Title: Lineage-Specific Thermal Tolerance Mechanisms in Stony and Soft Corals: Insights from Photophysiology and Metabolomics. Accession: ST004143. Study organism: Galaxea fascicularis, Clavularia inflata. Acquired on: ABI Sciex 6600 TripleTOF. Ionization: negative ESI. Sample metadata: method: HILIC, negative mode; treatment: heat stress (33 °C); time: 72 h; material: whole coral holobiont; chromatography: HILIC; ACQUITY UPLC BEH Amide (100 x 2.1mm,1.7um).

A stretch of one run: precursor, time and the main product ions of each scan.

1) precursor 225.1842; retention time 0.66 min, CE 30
```text
[59.015,100%]
[66.002,16%]
[79.958,13%]
[91.049,10%]
[96.961,11%]
[149.000,9%]
[149.014,22%]
[154.033,13%]
[165.091,30%]
[208.983,10%]
```

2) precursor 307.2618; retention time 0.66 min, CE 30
```text
[59.013,2%]
[65.998,2%]
[101.025,1%]
[112.040,1%]
[125.047,2%]
[129.058,1%]
[139.029,1%]
[141.095,3%]
[156.034,1%]
[157.038,6%]
[160.037,1%]
[165.091,4%]
[245.188,1%]
[307.261,100%]
```

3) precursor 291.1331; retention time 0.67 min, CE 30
```text
[65.999,13%]
[68.053,21%]
[75.010,29%]
[84.043,16%]
[94.030,100%]
[112.040,61%]
[119.052,79%]
[120.030,15%]
[160.043,24%]
[160.087,14%]
[174.056,22%]
[175.036,15%]
[188.029,15%]
[234.081,25%]
```

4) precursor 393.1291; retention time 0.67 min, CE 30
```text
[41.999,64%]
[84.008,30%]
[122.024,53%]
[139.026,91%]
[142.051,100%]
[143.053,28%]
[166.014,80%]
[168.065,50%]
[180.064,47%]
[212.056,27%]
[228.028,29%]
[230.081,27%]
[260.091,36%]
[393.129,76%]
```

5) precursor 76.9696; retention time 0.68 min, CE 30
```text
[59.968,100%]
[76.970,40%]
```

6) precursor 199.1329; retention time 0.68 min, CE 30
```text
[59.019,19%]
[65.003,100%]
[97.034,37%]
[116.928,80%]
```

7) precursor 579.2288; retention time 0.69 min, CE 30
```text
[126.056,100%]
[251.102,32%]
[376.152,5%]
[464.306,4%]
[552.319,2%]
```

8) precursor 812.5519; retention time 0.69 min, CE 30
```text
[255.235,2%]
[275.196,4%]
[671.502,3%]
[738.508,100%]
[751.540,4%]
[752.556,47%]
[752.625,3%]
[785.561,3%]
```

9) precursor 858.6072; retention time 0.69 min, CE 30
```text
[255.235,2%]
[283.246,3%]
[327.229,14%]
[456.335,2%]
[737.524,3%]
[739.510,3%]
[739.535,2%]
[784.574,100%]
[796.615,6%]
[798.618,3%]
[826.542,2%]
[858.604,21%]
```

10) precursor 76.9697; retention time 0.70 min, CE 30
```text
[59.968,100%]
[76.972,54%]
```

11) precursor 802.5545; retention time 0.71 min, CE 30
```text
[303.232,4%]
[681.487,3%]
[728.558,35%]
[740.544,3%]
[750.544,5%]
[752.558,100%]
[802.551,15%]
```

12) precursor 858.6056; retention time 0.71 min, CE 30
```text
[61.989,2%]
[255.235,2%]
[327.233,17%]
[737.544,6%]
[738.556,3%]
[739.511,7%]
[781.593,5%]
[784.572,100%]
[796.591,3%]
[796.621,3%]
[858.602,27%]
```

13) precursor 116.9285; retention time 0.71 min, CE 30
```text
[99.927,100%]
[116.930,4%]
```

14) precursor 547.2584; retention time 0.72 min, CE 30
```text
[66.000,3%]
[112.038,8%]
[126.053,10%]
[156.068,12%]
[212.056,3%]
[251.200,100%]
[253.087,9%]
[253.105,4%]
[255.242,12%]
[314.140,5%]
[332.142,10%]
[332.167,7%]
```

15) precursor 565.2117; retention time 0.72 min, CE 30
```text
[126.056,100%]
[251.101,28%]
[376.149,5%]
[477.265,3%]
```

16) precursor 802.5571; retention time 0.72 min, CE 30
```text
[251.098,2%]
[303.231,4%]
[376.150,3%]
[466.329,2%]
[681.473,2%]
[726.569,4%]
[728.557,42%]
[743.537,2%]
[750.551,8%]
[752.564,100%]
[802.557,8%]
```

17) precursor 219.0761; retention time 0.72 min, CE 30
```text
[40.020,9%]
[44.999,15%]
[59.014,45%]
[65.999,38%]
[102.035,55%]
[116.049,31%]
[132.045,54%]
[134.036,8%]
[134.065,25%]
[141.044,34%]
[144.044,100%]
[148.040,57%]
[157.040,36%]
```

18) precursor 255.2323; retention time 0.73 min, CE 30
```text
[59.014,1%]
[65.998,3%]
[67.002,1%]
[96.958,1%]
[98.025,2%]
[99.028,1%]
[126.002,2%]
[255.231,100%]
```

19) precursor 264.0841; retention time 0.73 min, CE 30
```text
[41.999,10%]
[61.988,7%]
[66.000,10%]
[94.032,9%]
[109.015,28%]
[117.055,32%]
[125.031,10%]
[127.036,10%]
[138.054,40%]
[144.047,14%]
[159.029,15%]
[160.042,100%]
[174.055,73%]
[204.030,13%]
```

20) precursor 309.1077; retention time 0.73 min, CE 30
```text
[65.999,52%]
[73.030,21%]
[75.008,54%]
[112.040,86%]
[116.050,24%]
[124.040,40%]
[141.043,30%]
[144.045,27%]
[160.039,49%]
[165.066,33%]
[174.054,100%]
[188.036,38%]
[216.065,78%]
[234.078,72%]
```

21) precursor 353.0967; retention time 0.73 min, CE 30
```text
[75.008,28%]
[112.039,23%]
[141.045,34%]
[144.044,17%]
[160.040,13%]
[162.056,16%]
[174.056,85%]
[183.055,29%]
[188.034,27%]
[201.067,14%]
[216.066,35%]
[218.045,31%]
[233.068,18%]
[234.076,100%]
```

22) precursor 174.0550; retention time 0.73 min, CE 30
```text
[42.002,4%]
[43.019,6%]
[46.997,2%]
[55.021,5%]
[61.990,35%]
[66.000,3%]
[90.035,14%]
[114.938,100%]
[116.050,14%]
[130.068,14%]
[131.036,11%]
[144.043,28%]
```

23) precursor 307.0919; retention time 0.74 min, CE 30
```text
[65.998,30%]
[101.024,11%]
[106.028,7%]
[112.038,7%]
[115.029,5%]
[131.025,4%]
[139.029,20%]
[154.049,10%]
[156.033,13%]
[157.039,100%]
[159.018,7%]
[174.019,7%]
[178.049,4%]
[201.028,4%]
```

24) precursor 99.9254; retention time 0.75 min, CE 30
```text
[42.000,100%]
```

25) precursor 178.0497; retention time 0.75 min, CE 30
```text
[59.014,99%]
[60.017,100%]
[118.027,8%]
[136.020,25%]
```

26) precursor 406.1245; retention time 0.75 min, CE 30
```text
[65.998,10%]
[112.040,29%]
[124.040,91%]
[156.069,100%]
[163.050,99%]
[191.044,29%]
[196.063,14%]
[226.066,17%]
[229.094,24%]
[235.062,15%]
[237.085,57%]
[251.099,19%]
[263.091,16%]
[301.117,35%]
```

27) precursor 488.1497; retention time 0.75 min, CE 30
```text
[61.989,100%]
[112.039,5%]
[156.064,4%]
[159.058,4%]
[160.059,4%]
```

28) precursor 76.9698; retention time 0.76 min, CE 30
```text
[59.969,100%]
[76.971,41%]
```

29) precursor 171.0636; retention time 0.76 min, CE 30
```text
[59.013,16%]
[67.019,15%]
[71.017,7%]
[79.958,100%]
[107.050,17%]
[123.007,14%]
[138.970,44%]
```

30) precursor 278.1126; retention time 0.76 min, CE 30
```text
[41.999,5%]
[82.065,11%]
[89.023,2%]
[109.040,7%]
[113.025,2%]
[124.040,6%]
[126.055,13%]
[133.036,3%]
[137.037,7%]
[153.030,3%]
[161.070,100%]
[179.095,7%]
[192.036,4%]
[207.113,80%]
```

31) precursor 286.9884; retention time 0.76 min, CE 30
```text
[57.976,26%]
[72.978,45%]
[75.008,20%]
[96.958,47%]
[97.028,53%]
[101.004,27%]
[105.001,100%]
[113.041,22%]
[114.983,31%]
[131.016,26%]
[145.030,29%]
[147.012,18%]
[175.004,28%]
[241.099,14%]
```

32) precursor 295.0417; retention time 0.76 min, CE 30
```text
[65.998,19%]
[66.035,100%]
[90.035,15%]
[94.029,30%]
[98.024,13%]
[112.038,40%]
[124.002,32%]
[124.040,39%]
[150.055,13%]
[160.040,13%]
[217.996,47%]
[236.011,19%]
[250.013,16%]
[268.029,33%]
```

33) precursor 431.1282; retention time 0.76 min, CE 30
```text
[61.988,2%]
[92.013,8%]
[112.038,2%]
[120.008,25%]
[124.041,9%]
[138.055,100%]
[139.038,6%]
[141.018,3%]
[142.027,5%]
[152.038,9%]
[156.066,3%]
[166.050,10%]
[171.066,6%]
[242.064,49%]
```

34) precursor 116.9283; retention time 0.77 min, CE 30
```text
[99.927,100%]
[116.929,3%]
```

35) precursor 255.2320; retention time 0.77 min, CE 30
```text
[65.999,2%]
[66.999,1%]
[98.026,1%]
[113.043,1%]
[120.009,1%]
[126.004,1%]
[237.213,3%]
[237.229,1%]
[255.230,100%]
```

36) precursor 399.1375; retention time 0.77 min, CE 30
```text
[112.037,6%]
[124.040,40%]
[138.055,51%]
[142.047,6%]
[152.034,12%]
[155.073,9%]
[156.066,26%]
[199.058,9%]
[212.046,7%]
[242.063,9%]
[259.242,9%]
[281.247,28%]
[303.230,100%]
[331.260,37%]
```

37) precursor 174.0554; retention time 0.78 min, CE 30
```text
[47.001,22%]
[61.986,20%]
[90.037,21%]
[93.032,15%]
[94.033,31%]
[101.036,25%]
[102.037,13%]
[114.939,100%]
[116.052,61%]
[129.060,14%]
[131.039,25%]
[132.046,22%]
[144.050,11%]
[146.067,34%]
```

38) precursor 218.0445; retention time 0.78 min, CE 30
```text
[66.038,25%]
[71.014,32%]
[85.028,24%]
[102.034,61%]
[113.031,16%]
[114.035,24%]
[116.049,100%]
[118.031,29%]
[132.042,26%]
[138.058,36%]
[158.021,21%]
[158.040,50%]
[160.037,43%]
[172.036,37%]
```

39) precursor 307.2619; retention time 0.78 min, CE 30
```text
[65.998,35%]
[85.028,2%]
[101.024,3%]
[106.026,2%]
[112.039,3%]
[139.027,2%]
[140.033,3%]
[156.033,3%]
[157.041,12%]
[171.055,3%]
[173.037,3%]
[178.047,5%]
[303.229,4%]
[307.263,100%]
```

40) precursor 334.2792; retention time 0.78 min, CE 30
```text
[61.988,3%]
[78.917,8%]
[112.043,1%]
[331.264,46%]
[331.292,3%]
[334.279,100%]
```

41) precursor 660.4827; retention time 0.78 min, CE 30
```text
[658.424,1%]
[660.484,100%]
```

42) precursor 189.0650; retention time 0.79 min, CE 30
```text
[59.016,100%]
[64.021,62%]
[102.038,26%]
[156.027,65%]
```

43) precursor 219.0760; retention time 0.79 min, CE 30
```text
[41.003,10%]
[65.998,30%]
[80.049,6%]
[90.033,4%]
[116.050,9%]
[121.028,6%]
[132.046,13%]
[135.044,7%]
[141.044,100%]
[144.044,22%]
[148.040,10%]
[162.055,12%]
[171.058,5%]
[183.054,6%]
```

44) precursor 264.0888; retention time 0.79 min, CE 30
```text
[66.036,9%]
[108.008,11%]
[116.050,9%]
[117.051,6%]
[138.057,100%]
[144.045,7%]
[146.057,7%]
[159.026,8%]
[160.043,26%]
[162.055,6%]
[174.061,30%]
[175.056,13%]
[193.102,16%]
[204.031,9%]
```

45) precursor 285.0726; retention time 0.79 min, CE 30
```text
[41.999,100%]
[59.013,19%]
[59.022,4%]
[61.997,2%]
[65.995,7%]
[68.013,19%]
[78.916,18%]
[80.921,36%]
[87.006,8%]
[96.960,56%]
[113.028,9%]
[141.056,16%]
[166.053,11%]
```

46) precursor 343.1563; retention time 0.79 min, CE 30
```text
[80.917,1%]
[170.003,1%]
[183.011,3%]
[183.020,1%]
[184.016,2%]
[281.243,3%]
[283.260,3%]
[343.157,100%]
```

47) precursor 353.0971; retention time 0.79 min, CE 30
```text
[89.024,12%]
[116.049,13%]
[141.045,51%]
[143.061,13%]
[144.044,19%]
[146.059,15%]
[162.056,24%]
[174.055,100%]
[183.055,71%]
[188.034,17%]
[201.066,23%]
[218.045,25%]
[234.076,26%]
[245.054,12%]
```

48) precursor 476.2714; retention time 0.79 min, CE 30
```text
[80.916,2%]
[192.004,4%]
[283.262,100%]
[304.239,2%]
[305.251,4%]
[357.168,3%]
[357.176,2%]
[421.262,2%]
[476.278,37%]
```

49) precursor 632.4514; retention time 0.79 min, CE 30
```text
[632.454,100%]
```

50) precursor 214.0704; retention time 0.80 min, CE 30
```text
[41.999,100%]
[99.007,2%]
```

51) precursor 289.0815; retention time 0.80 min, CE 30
```text
[65.999,34%]
[130.017,25%]
[132.007,33%]
[140.032,22%]
[144.044,44%]
[158.021,26%]
[159.014,22%]
[172.039,52%]
[185.001,46%]
[204.028,100%]
[216.028,32%]
[234.036,19%]
[243.039,41%]
[262.066,76%]
```

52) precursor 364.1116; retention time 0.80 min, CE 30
```text
[82.029,30%]
[112.038,35%]
[122.024,100%]
[131.024,40%]
[136.000,23%]
[149.033,57%]
[168.062,20%]
[195.076,42%]
[230.066,23%]
[234.079,68%]
[261.081,28%]
[293.104,26%]
[303.221,38%]
[331.263,35%]
```

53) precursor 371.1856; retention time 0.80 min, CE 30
```text
[78.920,1%]
[87.008,1%]
[124.039,1%]
[156.065,1%]
[183.006,1%]
[183.015,1%]
[199.000,1%]
[253.214,2%]
[283.106,1%]
[371.187,100%]
```

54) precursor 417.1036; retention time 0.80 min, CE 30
```text
[59.015,20%]
[78.917,14%]
[80.916,100%]
[80.964,16%]
[112.039,39%]
[124.040,12%]
[136.040,20%]
[166.053,19%]
[179.010,45%]
[222.037,13%]
[228.048,23%]
[256.079,28%]
[275.064,12%]
[371.189,25%]
```

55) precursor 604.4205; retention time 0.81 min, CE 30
```text
[112.038,1%]
[274.091,1%]
[302.214,1%]
[303.222,1%]
[303.236,1%]
[602.472,1%]
[604.421,100%]
```

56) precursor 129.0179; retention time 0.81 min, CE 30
```text
[67.021,100%]
```

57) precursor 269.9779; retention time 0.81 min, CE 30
```text
[80.917,100%]
```

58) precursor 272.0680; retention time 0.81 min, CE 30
```text
[66.001,37%]
[80.915,100%]
[87.009,79%]
[98.026,23%]
[113.030,8%]
[163.044,39%]
```

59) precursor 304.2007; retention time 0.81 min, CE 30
```text
[59.014,100%]
[60.019,6%]
[71.014,4%]
[83.050,6%]
[97.063,3%]
[164.079,3%]
[164.151,3%]
[178.095,4%]
[178.168,4%]
[206.200,5%]
[232.216,10%]
[260.241,15%]
[286.221,19%]
[302.213,3%]
```

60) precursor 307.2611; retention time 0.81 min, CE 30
```text
[65.998,8%]
[75.009,1%]
[85.029,1%]
[99.007,1%]
[101.024,1%]
[112.039,3%]
[113.028,1%]
[140.031,1%]
[157.039,2%]
[165.066,1%]
[174.019,1%]
[178.049,1%]
[289.260,2%]
[307.262,100%]
```

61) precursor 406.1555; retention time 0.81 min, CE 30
```text
[112.042,14%]
[124.039,68%]
[131.062,11%]
[156.063,100%]
[159.057,16%]
[172.030,9%]
[185.064,13%]
[191.078,13%]
[229.098,81%]
[251.097,12%]
[288.132,14%]
[301.113,14%]
[307.260,12%]
[360.107,12%]
```

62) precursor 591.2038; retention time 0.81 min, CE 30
```text
[78.918,100%]
[80.917,71%]
[112.040,9%]
[126.054,2%]
[165.061,3%]
[182.047,6%]
[276.088,3%]
[307.262,3%]
[461.271,5%]
```

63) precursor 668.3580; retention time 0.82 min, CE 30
```text
[78.919,2%]
[78.959,3%]
[403.249,3%]
[421.269,100%]
[449.294,5%]
[449.317,4%]
[532.161,2%]
[543.314,89%]
[543.357,3%]
[668.364,88%]
```

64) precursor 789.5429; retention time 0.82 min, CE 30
```text
[303.235,8%]
[707.498,2%]
[762.542,71%]
[789.553,100%]
```

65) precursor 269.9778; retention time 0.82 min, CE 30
```text
[80.917,100%]
```

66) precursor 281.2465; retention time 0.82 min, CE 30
```text
[281.247,100%]
```

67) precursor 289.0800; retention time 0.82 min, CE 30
```text
[65.998,37%]
[112.038,31%]
[115.028,28%]
[131.027,26%]
[132.008,49%]
[172.039,41%]
[184.997,49%]
[187.049,37%]
[188.072,28%]
[204.029,65%]
[243.033,43%]
[256.226,31%]
[262.073,100%]
[281.245,49%]
```

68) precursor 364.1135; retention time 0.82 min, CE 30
```text
[61.990,41%]
[65.998,21%]
[80.916,44%]
[82.031,31%]
[95.013,38%]
[112.038,40%]
[122.024,100%]
[131.023,39%]
[149.036,68%]
[168.069,25%]
[177.069,83%]
[195.077,46%]
[215.041,43%]
[261.096,24%]
```

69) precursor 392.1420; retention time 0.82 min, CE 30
```text
[86.024,5%]
[124.040,6%]
[142.050,100%]
```

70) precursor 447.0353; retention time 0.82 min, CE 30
```text
[78.919,100%]
[80.917,11%]
[87.009,8%]
[112.041,6%]
[127.017,5%]
[129.020,27%]
[154.045,6%]
[195.075,4%]
[196.074,8%]
[201.069,4%]
[234.077,4%]
[255.232,5%]
[343.163,3%]
[358.994,4%]
```

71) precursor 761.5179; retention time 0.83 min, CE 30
```text
[303.234,15%]
[448.283,3%]
[734.509,88%]
[761.523,100%]
```

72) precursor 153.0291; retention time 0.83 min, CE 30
```text
[41.999,43%]
[79.960,100%]
[80.916,9%]
```

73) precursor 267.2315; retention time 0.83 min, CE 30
```text
[78.920,8%]
[80.916,100%]
[97.029,4%]
[98.957,4%]
[196.062,16%]
[267.234,6%]
```

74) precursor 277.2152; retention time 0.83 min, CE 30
```text
[59.015,21%]
[61.989,4%]
[71.019,4%]
[78.918,100%]
[80.916,3%]
[83.048,6%]
[190.012,6%]
[259.211,8%]
[277.214,92%]
```

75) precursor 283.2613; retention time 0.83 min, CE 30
```text
[78.918,2%]
[80.916,1%]
[283.264,100%]
```

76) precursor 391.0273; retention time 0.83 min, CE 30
```text
[78.919,10%]
[80.916,100%]
[112.039,2%]
[222.061,3%]
[248.978,15%]
```

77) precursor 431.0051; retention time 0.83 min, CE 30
```text
[65.998,2%]
[78.918,3%]
[172.033,4%]
[182.044,8%]
[187.049,3%]
[199.050,6%]
[204.035,2%]
[205.060,5%]
[216.029,2%]
[218.077,2%]
[243.041,4%]
[261.051,2%]
[262.071,56%]
[289.081,100%]
```

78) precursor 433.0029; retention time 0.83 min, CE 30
```text
[65.999,5%]
[78.917,5%]
[80.916,5%]
[154.048,6%]
[172.036,3%]
[182.044,12%]
[187.050,3%]
[199.052,11%]
[218.083,3%]
[234.071,3%]
[243.039,6%]
[262.070,58%]
[280.079,3%]
[289.080,100%]
```

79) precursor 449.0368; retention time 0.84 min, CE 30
```text
[78.916,3%]
[80.917,100%]
[87.008,8%]
[108.008,4%]
[112.037,4%]
[126.055,4%]
[129.019,12%]
[154.051,2%]
[174.055,3%]
[201.062,3%]
[222.036,4%]
[234.078,2%]
[242.055,2%]
```

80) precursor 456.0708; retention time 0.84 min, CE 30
```text
[78.919,53%]
[80.917,12%]
[126.055,100%]
[251.107,6%]
[332.160,2%]
[383.180,4%]
```

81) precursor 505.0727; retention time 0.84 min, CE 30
```text
[78.919,100%]
[80.916,2%]
[251.198,4%]
[253.212,4%]
```

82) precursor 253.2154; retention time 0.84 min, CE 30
```text
[80.917,2%]
[253.216,100%]
```

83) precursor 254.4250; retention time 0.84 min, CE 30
```text
[43.021,2%]
[59.013,3%]
[65.998,100%]
[98.020,4%]
[98.027,22%]
[112.042,9%]
[125.018,7%]
```

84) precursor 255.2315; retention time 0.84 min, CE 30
```text
[237.222,1%]
[255.230,100%]
```

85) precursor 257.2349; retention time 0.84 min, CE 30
```text
[59.016,7%]
[78.915,11%]
[80.917,25%]
[96.959,27%]
[125.096,5%]
[255.230,52%]
[257.238,100%]
```

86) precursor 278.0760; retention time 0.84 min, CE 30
```text
[41.999,28%]
[52.017,5%]
[78.919,100%]
[79.959,3%]
[80.918,3%]
[82.065,20%]
[109.040,8%]
[112.039,5%]
[124.037,13%]
[126.055,6%]
[133.038,7%]
[153.031,14%]
[161.071,73%]
[207.110,97%]
```

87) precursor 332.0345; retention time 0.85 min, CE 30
```text
[44.016,23%]
[57.975,9%]
[61.988,46%]
[65.999,52%]
[78.918,73%]
[80.919,100%]
[129.012,53%]
[204.062,17%]
[234.075,36%]
```

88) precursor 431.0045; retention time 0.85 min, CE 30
```text
[65.998,3%]
[78.918,5%]
[178.049,2%]
[182.046,6%]
[187.050,2%]
[199.050,6%]
[216.035,3%]
[218.080,4%]
[232.058,2%]
[243.039,7%]
[262.070,66%]
[289.083,100%]
```

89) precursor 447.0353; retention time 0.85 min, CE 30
```text
[78.918,100%]
[80.916,11%]
[87.009,23%]
[112.040,12%]
[124.039,5%]
[129.020,21%]
[143.046,3%]
[165.003,4%]
[196.081,4%]
[234.079,5%]
[242.063,6%]
[249.079,4%]
[276.087,4%]
[289.068,4%]
```

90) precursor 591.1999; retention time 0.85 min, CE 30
```text
[78.919,98%]
[80.916,100%]
[142.050,7%]
```

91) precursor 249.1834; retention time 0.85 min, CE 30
```text
[248.978,100%]
```
